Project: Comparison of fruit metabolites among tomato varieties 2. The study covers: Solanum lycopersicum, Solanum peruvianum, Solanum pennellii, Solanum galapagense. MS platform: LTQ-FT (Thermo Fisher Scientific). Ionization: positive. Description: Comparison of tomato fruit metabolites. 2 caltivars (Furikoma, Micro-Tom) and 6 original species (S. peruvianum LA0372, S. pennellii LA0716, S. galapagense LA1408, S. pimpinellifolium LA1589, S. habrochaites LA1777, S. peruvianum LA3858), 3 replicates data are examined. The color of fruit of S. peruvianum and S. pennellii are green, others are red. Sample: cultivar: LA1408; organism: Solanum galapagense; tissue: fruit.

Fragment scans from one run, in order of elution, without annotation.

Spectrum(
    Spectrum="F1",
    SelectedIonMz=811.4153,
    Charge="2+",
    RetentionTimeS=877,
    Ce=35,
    MZ=[666.1848, 679.9640, 680.5704, 723.0997, 736.9468, 788.3517, 793.6201, 1066.4712, 1165.4803, 1222.5491],
    I=[91, 120, 320, 96, 999, 114, 87, 58, 147, 62]
)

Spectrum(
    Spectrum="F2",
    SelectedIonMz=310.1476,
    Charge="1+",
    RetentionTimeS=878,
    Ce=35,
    MZ=[130.0821, 131.1004, 147.1455, 148.1116, 204.0611, 244.0664, 246.0829, 247.1179, 267.9711, 282.0017],
    I=[396, 199, 999, 703, 123, 164, 347, 187, 226, 704]
)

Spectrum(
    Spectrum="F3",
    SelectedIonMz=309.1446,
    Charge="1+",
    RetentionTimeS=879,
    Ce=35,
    MZ=[129.1582, 130.1266, 147.1267, 163.1726, 246.0616],
    I=[128, 304, 999, 67, 112]
)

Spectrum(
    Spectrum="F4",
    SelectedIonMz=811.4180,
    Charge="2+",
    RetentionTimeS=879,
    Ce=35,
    MZ=[666.5145, 680.2514, 680.9777, 722.9506, 736.9285, 788.3118, 789.0435, 793.6909, 1164.4661, 1165.5176],
    I=[116, 377, 118, 141, 999, 133, 70, 101, 68, 131]
)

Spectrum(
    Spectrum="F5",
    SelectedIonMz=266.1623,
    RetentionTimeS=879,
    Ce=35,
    MZ=[222.0890, 223.2031, 257.7423],
    I=[463, 46, 999]
)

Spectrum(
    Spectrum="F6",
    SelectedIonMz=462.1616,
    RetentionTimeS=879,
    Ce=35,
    MZ=[138.0939, 264.1217, 282.1641, 300.0966, 315.2693, 425.8976, 444.1060, 445.1725, 449.0178, 453.3293],
    I=[81, 138, 107, 398, 74, 198, 999, 55, 70, 76]
)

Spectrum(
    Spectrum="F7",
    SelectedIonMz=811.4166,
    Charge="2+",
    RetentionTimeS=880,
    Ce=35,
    MZ=[666.1981, 680.4814, 722.9511, 736.7839, 737.4057, 788.4380, 793.6769, 1066.5009, 1164.5525, 1165.4797],
    I=[106, 608, 155, 999, 285, 239, 98, 86, 103, 169]
)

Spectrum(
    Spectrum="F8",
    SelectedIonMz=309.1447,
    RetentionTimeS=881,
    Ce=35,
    MZ=[129.1004, 130.1516, 147.1310, 163.0468, 245.1581, 246.0059, 263.1357, 281.0839],
    I=[100, 240, 999, 54, 54, 112, 42, 62]
)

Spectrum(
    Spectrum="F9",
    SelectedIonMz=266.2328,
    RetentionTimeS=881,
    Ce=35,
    MZ=[222.1926, 257.7337],
    I=[283, 999]
)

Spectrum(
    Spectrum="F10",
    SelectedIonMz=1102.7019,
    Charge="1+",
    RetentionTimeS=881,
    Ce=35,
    MZ=[485.2448, 486.2577, 607.2192, 647.4141, 648.3906, 665.2640, 666.2401, 892.3981, 1044.3246, 1084.6090],
    I=[111, 178, 79, 124, 220, 616, 999, 104, 314, 429]
)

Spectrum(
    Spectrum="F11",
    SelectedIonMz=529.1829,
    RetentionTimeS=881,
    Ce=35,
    MZ=[320.0977, 337.1006, 511.1439, 512.1182],
    I=[999, 194, 147, 56]
)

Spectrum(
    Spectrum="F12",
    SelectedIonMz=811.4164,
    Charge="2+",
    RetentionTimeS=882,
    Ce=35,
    MZ=[666.2642, 680.2356, 680.9849, 722.8030, 736.7518, 737.4965, 788.4807, 793.4645, 1165.5435, 1222.5459],
    I=[149, 536, 187, 155, 999, 330, 322, 107, 237, 108]
)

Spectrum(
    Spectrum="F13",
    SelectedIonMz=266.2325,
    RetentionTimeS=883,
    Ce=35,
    MZ=[222.1039, 257.7354],
    I=[321, 999]
)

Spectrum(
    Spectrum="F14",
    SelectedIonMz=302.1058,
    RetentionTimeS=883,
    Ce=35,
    MZ=[156.1909, 181.0544, 284.1006, 285.2173, 293.1994],
    I=[73, 999, 76, 49, 40]
)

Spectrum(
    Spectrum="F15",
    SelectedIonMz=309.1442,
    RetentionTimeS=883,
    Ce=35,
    MZ=[129.1017, 130.0797, 163.1589, 245.1083, 245.9991, 263.1521, 266.9469, 281.0616, 282.0960, 291.2093],
    I=[351, 999, 203, 565, 509, 161, 162, 406, 201, 206]
)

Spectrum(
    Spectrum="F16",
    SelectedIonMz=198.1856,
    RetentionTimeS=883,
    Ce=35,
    MZ=[81.1171, 93.0132, 109.0982, 111.1350, 114.0713, 128.1669, 135.1220, 142.1639, 156.1971, 180.1830],
    I=[999, 815, 241, 767, 551, 613, 303, 312, 312, 876]
)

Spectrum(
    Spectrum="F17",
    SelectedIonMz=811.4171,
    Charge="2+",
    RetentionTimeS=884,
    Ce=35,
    MZ=[666.4882, 680.2565, 680.9670, 722.9698, 736.8074, 737.5167, 788.5304, 1164.4374, 1165.5139, 1222.5420],
    I=[101, 470, 181, 154, 999, 260, 180, 90, 177, 75]
)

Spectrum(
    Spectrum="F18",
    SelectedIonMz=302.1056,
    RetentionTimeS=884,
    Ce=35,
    MZ=[156.1399, 181.1553, 292.9767],
    I=[50, 999, 47]
)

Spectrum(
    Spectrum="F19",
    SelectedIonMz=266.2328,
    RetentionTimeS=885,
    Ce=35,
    MZ=[123.1247, 184.1462, 201.9518, 222.1326, 238.0405, 248.2178],
    I=[50, 100, 176, 999, 199, 57]
)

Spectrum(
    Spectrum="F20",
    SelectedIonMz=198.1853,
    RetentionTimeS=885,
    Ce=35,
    MZ=[67.0476, 69.0670, 81.0587, 100.1092, 111.1183, 121.1414, 125.1457, 135.1579, 156.1152, 180.1524],
    I=[311, 999, 781, 519, 651, 704, 538, 342, 347, 585]
)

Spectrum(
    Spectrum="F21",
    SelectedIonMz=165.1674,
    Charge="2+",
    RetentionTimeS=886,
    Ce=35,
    MZ=[156.6587],
    I=[999]
)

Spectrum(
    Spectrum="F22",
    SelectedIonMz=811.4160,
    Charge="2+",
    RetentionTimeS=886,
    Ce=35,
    MZ=[666.2686, 680.3588, 723.0281, 736.8018, 737.4800, 788.4971, 793.7053, 1164.5403, 1165.4875, 1222.5221],
    I=[152, 683, 172, 999, 430, 302, 107, 108, 194, 103]
)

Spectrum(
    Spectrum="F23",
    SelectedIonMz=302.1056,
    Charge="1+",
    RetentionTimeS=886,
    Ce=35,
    MZ=[181.0649, 284.1233],
    I=[999, 75]
)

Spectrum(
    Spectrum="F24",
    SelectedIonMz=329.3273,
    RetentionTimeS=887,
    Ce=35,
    MZ=[129.1276, 184.1767, 255.2449, 311.3131],
    I=[455, 272, 999, 225]
)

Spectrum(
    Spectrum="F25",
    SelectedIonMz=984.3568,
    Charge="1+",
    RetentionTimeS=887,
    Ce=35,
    MZ=[286.2721, 304.0961, 321.3116, 322.2151, 339.1833, 500.9264, 804.2483, 822.1156, 948.2788, 966.2573],
    I=[194, 340, 309, 999, 325, 95, 253, 436, 115, 577]
)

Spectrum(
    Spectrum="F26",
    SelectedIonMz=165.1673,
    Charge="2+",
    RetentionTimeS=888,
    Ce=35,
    MZ=[156.6364],
    I=[999]
)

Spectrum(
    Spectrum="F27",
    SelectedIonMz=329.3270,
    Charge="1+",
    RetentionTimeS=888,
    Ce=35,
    MZ=[112.1357, 255.2798, 311.3138],
    I=[201, 999, 198]
)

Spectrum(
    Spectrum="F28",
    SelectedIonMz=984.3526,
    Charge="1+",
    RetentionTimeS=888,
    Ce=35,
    MZ=[304.1096, 321.1925, 322.2326, 339.0612, 484.0423, 500.8547, 660.0912, 804.2518, 822.2703, 966.1632],
    I=[296, 279, 999, 712, 117, 123, 113, 273, 501, 705]
)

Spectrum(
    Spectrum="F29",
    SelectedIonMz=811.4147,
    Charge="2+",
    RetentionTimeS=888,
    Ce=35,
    MZ=[666.2797, 680.2554, 680.9747, 722.9387, 736.7704, 737.4904, 788.3683, 793.6323, 1164.4838, 1165.4700],
    I=[115, 510, 146, 176, 999, 326, 197, 142, 92, 202]
)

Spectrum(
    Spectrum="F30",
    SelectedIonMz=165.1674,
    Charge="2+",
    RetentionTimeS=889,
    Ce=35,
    MZ=[156.6492],
    I=[999]
)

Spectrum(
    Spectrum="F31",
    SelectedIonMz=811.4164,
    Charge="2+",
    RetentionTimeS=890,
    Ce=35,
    MZ=[666.2109, 680.2379, 681.0084, 722.8041, 736.7534, 737.5146, 788.5500, 793.6042, 1066.4927, 1165.5315],
    I=[157, 506, 172, 135, 999, 323, 194, 131, 86, 214]
)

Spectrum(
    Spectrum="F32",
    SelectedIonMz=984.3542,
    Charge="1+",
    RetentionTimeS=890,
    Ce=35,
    MZ=[304.2408, 321.1003, 322.1907, 339.0801, 466.2548, 500.9509, 804.1252, 822.2307, 948.2390, 966.1952],
    I=[297, 226, 999, 437, 136, 147, 213, 231, 167, 847]
)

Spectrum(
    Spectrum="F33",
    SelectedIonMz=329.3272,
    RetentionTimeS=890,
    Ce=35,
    MZ=[112.1229, 129.1744, 184.2014, 252.9266, 255.2424, 311.3199, 312.3209],
    I=[185, 438, 226, 62, 999, 195, 194]
)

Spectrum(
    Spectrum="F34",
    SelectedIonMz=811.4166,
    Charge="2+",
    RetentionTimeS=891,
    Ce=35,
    MZ=[666.3578, 680.2339, 680.9737, 722.8069, 736.9171, 788.3481, 793.9442, 1164.5380, 1165.5369, 1222.5315],
    I=[144, 394, 126, 111, 999, 126, 55, 78, 155, 78]
)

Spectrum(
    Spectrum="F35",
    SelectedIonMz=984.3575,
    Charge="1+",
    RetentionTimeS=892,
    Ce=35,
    MZ=[304.1605, 321.2417, 322.2345, 338.9793, 465.9659, 497.9653, 804.2083, 808.3641, 822.2062, 966.0618],
    I=[318, 190, 999, 261, 202, 282, 374, 225, 219, 247]
)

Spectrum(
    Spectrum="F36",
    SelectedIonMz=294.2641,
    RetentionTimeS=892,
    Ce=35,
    MZ=[220.1595, 249.0491, 277.3251],
    I=[57, 999, 119]
)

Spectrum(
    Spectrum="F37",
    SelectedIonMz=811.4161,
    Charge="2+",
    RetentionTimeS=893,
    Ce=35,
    MZ=[666.5477, 680.2911, 681.0345, 722.8461, 736.9437, 788.3438, 789.0875, 793.6608, 1066.5382, 1165.5322],
    I=[115, 408, 154, 107, 999, 150, 67, 84, 60, 162]
)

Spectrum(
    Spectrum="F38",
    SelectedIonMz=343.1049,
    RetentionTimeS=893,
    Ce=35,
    MZ=[155.0758, 181.1332, 268.2740, 274.0453, 275.0535, 284.7189, 297.1700, 301.8873, 316.8127, 325.2081],
    I=[272, 326, 513, 377, 992, 394, 304, 612, 263, 999]
)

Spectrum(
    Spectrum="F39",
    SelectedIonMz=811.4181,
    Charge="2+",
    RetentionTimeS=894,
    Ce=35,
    MZ=[666.3603, 680.3926, 723.1301, 736.3912, 737.0200, 788.5551, 793.6810, 1066.4531, 1164.5127, 1165.4717],
    I=[160, 685, 141, 216, 999, 218, 119, 81, 95, 207]
)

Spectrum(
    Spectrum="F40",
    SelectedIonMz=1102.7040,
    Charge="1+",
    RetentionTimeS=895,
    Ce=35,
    MZ=[485.2074, 486.2968, 647.2720, 648.2720, 665.2976, 666.2919, 892.4042, 971.5361, 1044.4749, 1084.5488],
    I=[164, 239, 136, 301, 687, 999, 154, 96, 248, 499]
)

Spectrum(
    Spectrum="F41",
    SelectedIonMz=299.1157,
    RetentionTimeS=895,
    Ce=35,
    MZ=[119.1053, 126.8882, 155.0630, 159.2022, 253.1092, 264.7166, 281.1525, 282.2136, 285.1114, 289.8417],
    I=[150, 168, 180, 171, 683, 313, 999, 471, 199, 243]
)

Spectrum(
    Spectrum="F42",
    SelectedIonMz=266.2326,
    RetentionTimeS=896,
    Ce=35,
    MZ=[123.1219, 165.0687, 166.1263, 175.9009, 184.1148, 202.0278, 222.1268, 223.2568, 238.0578, 258.2915],
    I=[925, 344, 129, 129, 408, 378, 804, 185, 665, 999]
)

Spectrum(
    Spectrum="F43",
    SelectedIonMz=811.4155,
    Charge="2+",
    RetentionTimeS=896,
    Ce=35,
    MZ=[666.1760, 680.2271, 680.9730, 722.7427, 736.7656, 737.4876, 788.4847, 793.9833, 1164.5054, 1165.5171],
    I=[121, 510, 161, 161, 999, 330, 233, 85, 114, 250]
)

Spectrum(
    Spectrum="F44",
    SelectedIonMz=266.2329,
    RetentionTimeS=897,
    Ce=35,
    MZ=[123.1182, 163.1293, 165.0154, 166.1266, 184.1802, 202.0419, 222.1423, 238.0405, 249.2242, 258.3120],
    I=[999, 56, 408, 67, 564, 141, 350, 348, 43, 157]
)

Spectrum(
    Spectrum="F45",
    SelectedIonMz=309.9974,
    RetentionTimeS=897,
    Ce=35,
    MZ=[177.0403, 201.9392, 204.0414, 209.1251, 244.0435, 245.1595, 246.0708, 247.1422, 267.9019, 282.0093],
    I=[63, 97, 188, 58, 267, 62, 510, 77, 348, 999]
)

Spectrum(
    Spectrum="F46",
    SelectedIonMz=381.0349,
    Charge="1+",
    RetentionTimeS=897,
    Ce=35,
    MZ=[311.9563, 313.0508],
    I=[321, 999]
)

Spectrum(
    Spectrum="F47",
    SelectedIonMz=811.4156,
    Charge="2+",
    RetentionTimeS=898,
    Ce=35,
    MZ=[666.2374, 680.3573, 723.1147, 736.9481, 788.2746, 789.0185, 793.6611, 1066.5284, 1164.5950, 1165.5521],
    I=[109, 490, 124, 999, 136, 83, 104, 63, 72, 155]
)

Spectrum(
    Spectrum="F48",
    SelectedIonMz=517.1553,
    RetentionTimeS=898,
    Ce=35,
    MZ=[163.0569, 307.0858, 324.3941, 325.0159],
    I=[999, 69, 103, 331]
)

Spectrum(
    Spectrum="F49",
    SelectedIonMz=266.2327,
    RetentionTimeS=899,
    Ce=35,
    MZ=[123.0964, 163.0667, 164.1539, 165.0423, 184.1184, 202.0314, 222.1430, 238.0652],
    I=[999, 130, 52, 461, 513, 160, 273, 242]
)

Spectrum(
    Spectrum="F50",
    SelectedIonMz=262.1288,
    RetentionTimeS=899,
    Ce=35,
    MZ=[216.1609, 244.1382],
    I=[237, 999]
)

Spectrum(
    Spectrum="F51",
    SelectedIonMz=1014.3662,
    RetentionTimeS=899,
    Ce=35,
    MZ=[286.1100, 304.2862, 322.2598, 351.2633, 369.2214, 530.8527, 834.1182, 852.1792, 960.3845, 996.2402],
    I=[133, 252, 922, 238, 573, 111, 194, 290, 124, 999]
)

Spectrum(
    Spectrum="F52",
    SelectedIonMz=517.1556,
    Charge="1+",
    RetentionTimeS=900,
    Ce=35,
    MZ=[163.0440, 307.1445, 324.2412, 324.8820],
    I=[999, 69, 55, 455]
)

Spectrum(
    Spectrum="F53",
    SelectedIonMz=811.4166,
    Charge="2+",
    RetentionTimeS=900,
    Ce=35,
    MZ=[666.2373, 680.3814, 722.9758, 736.4427, 737.0543, 788.5090, 793.9971, 1066.5004, 1165.5500, 1222.4888],
    I=[125, 553, 146, 167, 999, 226, 94, 71, 158, 70]
)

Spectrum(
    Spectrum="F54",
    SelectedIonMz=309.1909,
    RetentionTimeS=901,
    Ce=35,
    MZ=[202.0137, 204.0307, 244.0368, 245.0408, 245.9674, 266.9147, 268.0432, 281.0513, 282.0239, 291.0903],
    I=[159, 232, 353, 870, 718, 311, 383, 999, 957, 929]
)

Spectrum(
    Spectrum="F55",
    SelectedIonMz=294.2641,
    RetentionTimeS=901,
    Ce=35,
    MZ=[129.1419, 182.1208, 249.0950, 251.0728, 276.1202, 277.1264, 278.9450],
    I=[41, 55, 999, 148, 63, 234, 117]
)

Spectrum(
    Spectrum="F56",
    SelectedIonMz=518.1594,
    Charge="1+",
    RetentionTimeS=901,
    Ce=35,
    MZ=[163.0751, 164.0475, 307.2194, 308.1536, 324.9402, 325.9745],
    I=[999, 598, 45, 67, 275, 475]
)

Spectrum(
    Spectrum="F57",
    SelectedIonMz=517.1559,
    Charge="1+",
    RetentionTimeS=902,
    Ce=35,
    MZ=[163.0566, 307.1987, 324.2959, 324.9120],
    I=[999, 80, 79, 440]
)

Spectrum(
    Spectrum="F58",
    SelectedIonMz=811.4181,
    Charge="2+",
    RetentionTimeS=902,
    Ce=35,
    MZ=[666.3879, 680.2325, 680.9626, 723.0266, 736.7766, 737.4219, 788.5865, 793.6744, 1165.5250, 1222.5028],
    I=[220, 599, 184, 194, 999, 368, 225, 85, 245, 96]
)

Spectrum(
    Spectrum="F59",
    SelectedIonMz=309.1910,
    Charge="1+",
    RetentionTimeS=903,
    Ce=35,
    MZ=[204.0204, 209.1745, 244.0597, 245.0366, 246.1075, 267.9477, 273.1450, 281.0688, 282.0784, 291.1698],
    I=[153, 129, 225, 436, 426, 211, 132, 635, 610, 999]
)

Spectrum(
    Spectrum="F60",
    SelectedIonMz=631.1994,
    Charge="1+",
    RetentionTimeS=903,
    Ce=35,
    MZ=[289.0691, 307.1729, 468.9762],
    I=[52, 280, 999]
)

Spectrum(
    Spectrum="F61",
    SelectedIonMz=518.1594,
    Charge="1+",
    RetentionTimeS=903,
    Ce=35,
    MZ=[163.0442, 164.0906, 307.3000, 308.2314, 324.8809, 325.8954, 500.3607],
    I=[999, 654, 48, 75, 342, 590, 47]
)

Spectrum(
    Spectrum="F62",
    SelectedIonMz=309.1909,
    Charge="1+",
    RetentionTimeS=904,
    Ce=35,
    MZ=[219.2278, 244.0110, 245.0028, 246.1122, 266.9507, 267.9802, 281.0238, 282.0470, 291.0820, 300.1068],
    I=[269, 173, 515, 501, 193, 205, 443, 533, 999, 254]
)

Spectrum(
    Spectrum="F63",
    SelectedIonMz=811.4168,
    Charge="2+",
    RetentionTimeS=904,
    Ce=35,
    MZ=[666.5717, 680.2339, 680.9589, 723.0256, 736.7819, 737.4521, 788.5180, 793.6340, 1164.6096, 1165.4843],
    I=[116, 543, 165, 131, 999, 305, 220, 116, 92, 175]
)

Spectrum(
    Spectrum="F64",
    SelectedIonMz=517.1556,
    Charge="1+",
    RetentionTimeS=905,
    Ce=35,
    MZ=[163.1265, 307.1230, 324.9595],
    I=[999, 102, 575]
)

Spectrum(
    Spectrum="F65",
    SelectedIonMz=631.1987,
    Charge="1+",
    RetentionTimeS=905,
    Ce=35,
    MZ=[307.1643, 468.4584, 469.1014],
    I=[258, 84, 999]
)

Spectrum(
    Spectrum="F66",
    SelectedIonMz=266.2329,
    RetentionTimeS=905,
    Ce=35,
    MZ=[123.0514, 162.9645, 164.0172, 166.0163, 202.0849, 222.1132, 223.1524, 238.0199, 248.2070, 258.3007],
    I=[151, 133, 160, 150, 647, 460, 150, 999, 118, 525]
)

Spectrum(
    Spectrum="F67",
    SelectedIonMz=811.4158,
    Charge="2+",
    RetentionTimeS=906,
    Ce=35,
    MZ=[666.2922, 679.7747, 680.4683, 722.9047, 736.9478, 788.5082, 793.5739, 1164.4934, 1165.4983, 1166.5413],
    I=[114, 82, 441, 107, 999, 183, 76, 60, 137, 58]
)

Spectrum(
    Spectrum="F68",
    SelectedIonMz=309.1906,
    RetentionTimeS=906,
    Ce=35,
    MZ=[219.0261, 244.1153, 245.0676, 246.0346, 266.9773, 268.0756, 280.9955, 282.0623, 291.1310, 299.9485],
    I=[369, 464, 772, 764, 290, 285, 954, 999, 727, 935]
)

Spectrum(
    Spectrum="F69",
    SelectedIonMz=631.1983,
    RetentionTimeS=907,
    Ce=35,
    MZ=[301.1436, 307.0748, 319.1658, 451.4867, 469.0578, 546.5142, 589.4995, 608.7634, 610.0120, 613.1959],
    I=[70, 191, 97, 54, 999, 83, 63, 74, 66, 102]
)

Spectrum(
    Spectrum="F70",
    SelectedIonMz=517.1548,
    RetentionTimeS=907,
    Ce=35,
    MZ=[163.1209, 268.0854, 307.2148, 325.0978, 355.1978, 369.1415, 498.4721, 499.3646],
    I=[999, 58, 88, 490, 48, 92, 53, 93]
)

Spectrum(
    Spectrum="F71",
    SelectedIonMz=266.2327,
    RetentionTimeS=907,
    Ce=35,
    MZ=[163.1032, 166.0115, 202.0863, 222.1640, 223.1380, 224.2517, 238.0343, 248.2993, 257.0920, 257.9244],
    I=[63, 143, 524, 342, 72, 66, 711, 106, 109, 999]
)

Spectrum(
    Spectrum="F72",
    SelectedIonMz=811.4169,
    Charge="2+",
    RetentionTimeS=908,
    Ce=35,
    MZ=[666.1954, 680.4255, 723.0820, 728.2539, 737.0456, 788.5507, 793.6673, 1066.4229, 1164.6497, 1165.5527],
    I=[111, 512, 114, 74, 999, 156, 103, 78, 85, 130]
)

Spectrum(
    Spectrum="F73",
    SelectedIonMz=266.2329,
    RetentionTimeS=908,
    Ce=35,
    MZ=[122.9501, 166.1618, 201.9864, 220.2219, 222.2256, 223.1379, 224.2221, 238.0679, 249.1371, 258.2984],
    I=[150, 118, 536, 96, 599, 158, 194, 999, 131, 752]
)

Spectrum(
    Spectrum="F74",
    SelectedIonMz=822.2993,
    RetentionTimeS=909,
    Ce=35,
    MZ=[303.1185, 321.0314, 339.1967, 444.0303, 461.9564, 480.2443, 498.1080, 660.2451, 663.0497, 804.1069],
    I=[81, 215, 420, 94, 104, 273, 999, 65, 155, 369]
)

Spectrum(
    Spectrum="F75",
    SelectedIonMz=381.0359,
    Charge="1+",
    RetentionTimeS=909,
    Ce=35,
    MZ=[311.9731, 312.9551],
    I=[339, 999]
)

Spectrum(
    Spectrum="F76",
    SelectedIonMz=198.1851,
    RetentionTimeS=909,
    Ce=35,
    MZ=[69.0681, 83.0063, 95.1014, 97.0333, 107.0756, 109.0517, 114.0771, 121.0601, 163.1533, 180.1525],
    I=[458, 999, 463, 868, 709, 188, 314, 409, 161, 266]
)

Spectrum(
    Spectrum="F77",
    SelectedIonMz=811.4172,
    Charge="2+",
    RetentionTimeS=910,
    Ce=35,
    MZ=[666.1466, 680.2429, 681.1197, 722.7277, 736.8168, 737.4686, 788.3438, 793.6445, 1164.6780, 1165.5415],
    I=[100, 560, 139, 119, 999, 338, 186, 97, 101, 186]
)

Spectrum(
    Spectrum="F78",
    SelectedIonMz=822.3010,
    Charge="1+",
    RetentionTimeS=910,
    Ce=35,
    MZ=[303.0891, 321.1876, 338.9923, 444.1271, 462.1386, 480.0760, 498.1360, 660.0622, 663.0262, 804.1035],
    I=[51, 214, 496, 120, 98, 270, 999, 76, 106, 391]
)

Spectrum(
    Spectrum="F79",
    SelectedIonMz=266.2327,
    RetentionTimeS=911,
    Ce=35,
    MZ=[166.1413, 202.1019, 222.1750, 224.2704, 238.0039, 248.1238, 249.1292, 257.9265],
    I=[51, 362, 288, 59, 519, 48, 52, 999]
)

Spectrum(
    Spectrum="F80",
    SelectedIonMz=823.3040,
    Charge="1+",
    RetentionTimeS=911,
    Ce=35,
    MZ=[321.0632, 322.0526, 338.9186, 340.0334, 480.4196, 481.2484, 498.1947, 499.2109, 664.0606, 805.0524],
    I=[215, 157, 412, 321, 128, 136, 601, 999, 193, 345]
)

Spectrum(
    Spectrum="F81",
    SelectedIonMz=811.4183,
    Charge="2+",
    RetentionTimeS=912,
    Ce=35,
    MZ=[666.3551, 680.2618, 680.9821, 723.1226, 736.7712, 737.4910, 788.5364, 793.5152, 1165.5623, 1222.5482],
    I=[133, 488, 139, 155, 999, 339, 225, 109, 200, 86]
)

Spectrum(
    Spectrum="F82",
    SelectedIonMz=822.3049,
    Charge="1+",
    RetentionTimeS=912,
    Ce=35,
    MZ=[321.0600, 336.1093, 338.9528, 444.2689, 462.0363, 480.1696, 498.0924, 660.0870, 663.0747, 804.0583],
    I=[171, 66, 379, 130, 88, 236, 999, 94, 146, 271]
)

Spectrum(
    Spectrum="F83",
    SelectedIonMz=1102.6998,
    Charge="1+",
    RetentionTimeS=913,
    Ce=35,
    MZ=[486.2013, 608.3451, 647.4327, 648.2418, 665.2343, 666.3597, 892.6418, 971.3704, 1044.5295, 1084.5376],
    I=[215, 101, 175, 291, 591, 999, 88, 91, 276, 431]
)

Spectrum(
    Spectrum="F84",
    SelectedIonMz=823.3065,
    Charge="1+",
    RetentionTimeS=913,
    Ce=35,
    MZ=[286.3569, 321.1586, 339.1209, 340.0974, 463.1499, 481.0740, 498.2986, 499.2085, 661.2578, 805.1564],
    I=[167, 229, 541, 573, 160, 389, 647, 947, 217, 999]
)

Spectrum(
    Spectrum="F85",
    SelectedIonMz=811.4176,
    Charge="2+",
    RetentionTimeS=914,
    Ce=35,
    MZ=[666.4116, 679.9014, 680.5403, 722.9628, 736.9285, 788.4835, 793.7786, 1164.5352, 1165.5206, 1222.5404],
    I=[122, 135, 322, 129, 999, 215, 92, 74, 176, 70]
)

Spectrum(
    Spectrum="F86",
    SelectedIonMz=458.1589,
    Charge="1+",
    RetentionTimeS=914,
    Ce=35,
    MZ=[179.0583, 308.0891, 329.0091],
    I=[77, 999, 85]
)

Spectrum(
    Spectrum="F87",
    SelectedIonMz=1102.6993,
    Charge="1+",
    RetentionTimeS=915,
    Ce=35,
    MZ=[485.2676, 486.3199, 647.2565, 648.3065, 665.2311, 666.1981, 892.3297, 1043.9182, 1044.5361, 1084.6968],
    I=[206, 204, 215, 275, 884, 999, 178, 126, 267, 400]
)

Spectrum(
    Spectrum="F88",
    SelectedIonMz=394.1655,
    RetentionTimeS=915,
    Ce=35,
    MZ=[162.1036, 248.0965, 265.1437, 319.1828],
    I=[140, 526, 999, 126]
)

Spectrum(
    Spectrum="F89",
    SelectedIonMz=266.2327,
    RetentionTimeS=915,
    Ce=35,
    MZ=[166.1109, 167.1207, 174.1375, 184.0611, 195.1782, 202.0869, 222.2311, 238.0757, 248.1308, 258.3141],
    I=[118, 89, 164, 85, 85, 580, 364, 999, 148, 357]
)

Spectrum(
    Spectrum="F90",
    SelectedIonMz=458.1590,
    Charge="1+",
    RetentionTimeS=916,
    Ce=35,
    MZ=[179.1549, 308.0953, 328.9854],
    I=[88, 999, 79]
)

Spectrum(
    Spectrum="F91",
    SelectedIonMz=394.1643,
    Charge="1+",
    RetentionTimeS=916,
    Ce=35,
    MZ=[162.1353, 248.0429, 265.0938, 319.2408],
    I=[134, 551, 999, 131]
)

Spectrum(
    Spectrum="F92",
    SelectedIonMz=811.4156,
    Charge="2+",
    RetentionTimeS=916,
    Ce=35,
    MZ=[666.4189, 680.2440, 681.0245, 722.9800, 736.7518, 737.4708, 788.4909, 793.9598, 1164.5862, 1165.5405],
    I=[109, 452, 161, 190, 999, 324, 186, 93, 95, 164]
)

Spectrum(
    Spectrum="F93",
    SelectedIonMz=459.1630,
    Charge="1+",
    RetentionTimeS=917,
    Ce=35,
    MZ=[179.0693, 180.1908, 308.1024, 309.1176, 330.0014],
    I=[117, 52, 742, 999, 110]
)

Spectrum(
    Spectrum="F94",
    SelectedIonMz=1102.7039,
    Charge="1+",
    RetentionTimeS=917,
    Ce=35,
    MZ=[486.2831, 647.2766, 648.2626, 665.2687, 666.2323, 892.4221, 893.2585, 989.4524, 1044.4530, 1084.6238],
    I=[169, 188, 200, 660, 999, 140, 66, 106, 231, 457]
)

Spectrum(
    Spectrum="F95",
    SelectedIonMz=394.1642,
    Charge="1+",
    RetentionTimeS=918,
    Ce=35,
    MZ=[162.0883, 248.0457, 265.0760, 319.1737],
    I=[131, 548, 999, 105]
)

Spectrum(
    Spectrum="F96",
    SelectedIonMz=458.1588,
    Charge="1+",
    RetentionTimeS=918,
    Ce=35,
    MZ=[179.0706, 308.0660, 328.9474],
    I=[86, 999, 86]
)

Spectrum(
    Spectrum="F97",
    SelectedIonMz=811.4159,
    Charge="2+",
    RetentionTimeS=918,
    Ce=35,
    MZ=[666.2177, 680.2178, 680.9120, 722.8434, 736.8293, 737.5479, 788.4062, 789.1562, 1164.6080, 1165.5767],
    I=[127, 513, 204, 135, 999, 250, 204, 93, 103, 179]
)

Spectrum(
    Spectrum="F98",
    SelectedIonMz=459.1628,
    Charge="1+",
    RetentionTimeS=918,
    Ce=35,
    MZ=[179.0959, 180.0785, 308.1387, 309.1288, 329.9941],
    I=[103, 52, 755, 999, 115]
)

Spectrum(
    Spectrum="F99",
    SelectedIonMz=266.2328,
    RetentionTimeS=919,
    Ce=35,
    MZ=[166.0783, 167.0662, 202.0099, 215.0911, 222.2150, 223.0657, 237.9769, 248.1833, 249.2551, 258.2955],
    I=[116, 123, 593, 86, 511, 80, 999, 108, 74, 466]
)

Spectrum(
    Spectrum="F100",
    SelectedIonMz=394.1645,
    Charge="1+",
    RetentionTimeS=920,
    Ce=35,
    MZ=[162.0055, 248.0497, 265.1216, 319.2521],
    I=[117, 507, 999, 106]
)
